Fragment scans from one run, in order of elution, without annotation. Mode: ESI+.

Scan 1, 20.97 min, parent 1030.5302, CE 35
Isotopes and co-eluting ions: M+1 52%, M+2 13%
366.4511	4
394.4179	54
412.3673	100
433.1378	5
556.5153	3
574.4252	24
736.3658	6
898.4442	5

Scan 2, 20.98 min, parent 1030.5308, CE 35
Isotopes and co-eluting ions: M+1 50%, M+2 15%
366.2725	3
394.3530	51
412.3222	100
433.3411	4
574.4298	27
736.4237	5

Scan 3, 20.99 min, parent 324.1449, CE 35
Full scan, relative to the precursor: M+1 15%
162.1050	33
204.0886	63
268.1415	34
288.1504	7
306.1455	100

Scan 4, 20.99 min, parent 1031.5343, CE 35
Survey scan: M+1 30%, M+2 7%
377.3829	6
394.3808	48
395.3939	33
412.3614	72
413.4293	100
415.2147	3
433.1821	3
434.1156	5
574.2682	16
575.3894	41
737.3237	14
869.4575	5
899.4626	6

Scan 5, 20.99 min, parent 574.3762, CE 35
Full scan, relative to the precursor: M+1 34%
171.2235	5
185.2001	3
210.9596	5
225.2660	5
251.2869	4
253.2408	100
271.2296	36
366.3423	8
394.3715	71
412.3528	96
433.1741	7

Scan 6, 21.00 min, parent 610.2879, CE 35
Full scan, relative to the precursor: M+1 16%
195.0509	16
196.1277	6
236.1568	7
365.2482	7
366.2437	14
368.2231	6
369.1947	12
397.1737	47
398.2250	94
437.1952	12
448.2104	49
449.1829	100
578.2213	37
592.2822	6

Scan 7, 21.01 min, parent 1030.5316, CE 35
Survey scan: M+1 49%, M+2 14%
366.3031	9
384.3849	4
394.3075	52
412.3801	100
433.1504	8
574.4305	39
736.3629	13
898.5040	5

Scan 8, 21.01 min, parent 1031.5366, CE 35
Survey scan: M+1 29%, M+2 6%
366.3840	5
377.2315	5
384.1933	3
394.2811	46
395.3891	55
412.3309	77
413.3737	100
433.1247	4
434.2891	6
574.2461	23
575.4493	39
736.2063	3
737.5082	7
899.4391	22

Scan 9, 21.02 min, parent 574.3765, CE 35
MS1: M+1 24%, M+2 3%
171.1065	7
183.1286	3
197.1596	7
211.1527	6
225.2860	7
253.2489	100
271.2462	35
314.3761	3
349.3661	3
366.4177	13
394.2667	78
412.3303	99
433.1559	5

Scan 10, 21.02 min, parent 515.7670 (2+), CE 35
263.2189	32
312.2638	49
322.2643	34
407.4618	78
449.2900	65
461.0610	60
469.3763	68
478.2054	70
479.2385	60
487.1707	43
497.1754	100
498.1976	58
506.8096	59
534.9864	52

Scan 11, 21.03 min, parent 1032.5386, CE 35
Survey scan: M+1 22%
366.4005	9
384.4278	6
394.3297	70
395.3345	68
396.4335	39
412.3821	98
413.4660	100
414.4567	84
432.9734	5
574.3711	21
575.4059	30
576.4738	40
738.4116	16
900.4633	10

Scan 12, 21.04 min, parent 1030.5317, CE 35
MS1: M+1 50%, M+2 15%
394.2919	51
412.3843	100
433.2317	6
574.3813	34
736.5377	5
898.4507	7

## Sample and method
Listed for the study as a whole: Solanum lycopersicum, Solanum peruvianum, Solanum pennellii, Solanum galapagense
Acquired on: LTQ-FT (Thermo Fisher Scientific)
Run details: cultivar: LA1777; organism: Solanum habrochaites; tissue: fruit
Project: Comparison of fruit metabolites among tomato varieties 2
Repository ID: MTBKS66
